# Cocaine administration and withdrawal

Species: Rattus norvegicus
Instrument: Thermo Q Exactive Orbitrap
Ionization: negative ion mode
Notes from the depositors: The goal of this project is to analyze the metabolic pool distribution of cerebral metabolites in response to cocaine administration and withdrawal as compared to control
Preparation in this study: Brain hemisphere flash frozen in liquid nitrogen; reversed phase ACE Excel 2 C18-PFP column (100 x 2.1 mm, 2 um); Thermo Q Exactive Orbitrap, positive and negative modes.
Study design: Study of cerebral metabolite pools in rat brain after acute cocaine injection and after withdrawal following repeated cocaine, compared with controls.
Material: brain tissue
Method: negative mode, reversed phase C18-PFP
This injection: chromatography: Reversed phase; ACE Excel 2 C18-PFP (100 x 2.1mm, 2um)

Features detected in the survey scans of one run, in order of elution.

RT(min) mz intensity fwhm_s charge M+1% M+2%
6.00 608.9 1.9e4 3 - - -
6.00 849.5 1.7e4 4 - - -
6.00 273.2 1.5e4 3 - - -
6.00 762.8 1.3e4 5 - - -
6.00 918.0 1.3e4 4 - - -
6.00 792.8 9.8e3 2 - - -
6.00 757.2 9.6e3 2 - - -
6.00 455.0 9.5e3 2 - - -
6.00 795.0 9.5e3 7 - - -
6.00 869.5 8.9e3 8 - - -
6.00 545.3 6.7e3 6 - - -
6.00 973.5 6.3e3 4 - - -
6.00 467.5 5.5e3 7 - - -
6.00 899.2 2.3e4 4 - - -
6.00 773.6 2.1e4 4 - - -
6.00 992.3 2.0e4 3 - - -
6.00 989.8 1.5e4 7 - - -
6.00 960.0 1.4e4 12 - - -
6.00 849.7 1.3e4 17 - - -
6.00 920.2 1.2e4 4 - - -
6.00 698.5 1.2e4 6 - - -
6.00 710.3 1.1e4 2 - - -
6.00 955.0 9.3e3 3 - - -
6.00 750.7 9.2e3 2 - - -
6.00 838.6 9.2e3 3 - - -
6.00 373.4 8.4e3 5 - - -
6.00 784.7 7.8e3 6 - - -
6.00 932.5 7.3e3 3 - - -
6.01 742.6 2.8e4 16 - - -
6.01 891.3 2.2e4 11 - - -
6.01 817.5 1.3e4 4 - - -
6.01 694.4 1.1e4 11 - - -
6.01 682.4 1.0e4 2 - - -
6.01 753.5 9.2e3 4 - - -
6.01 994.6 9.1e3 5 - - -
6.01 705.7 9.0e3 8 - - -
6.01 933.6 8.0e3 5 - - -
6.01 699.2 7.8e3 4 - - -
6.01 425.2 7.2e3 6 - - -
6.01 823.7 6.1e3 3 - - -
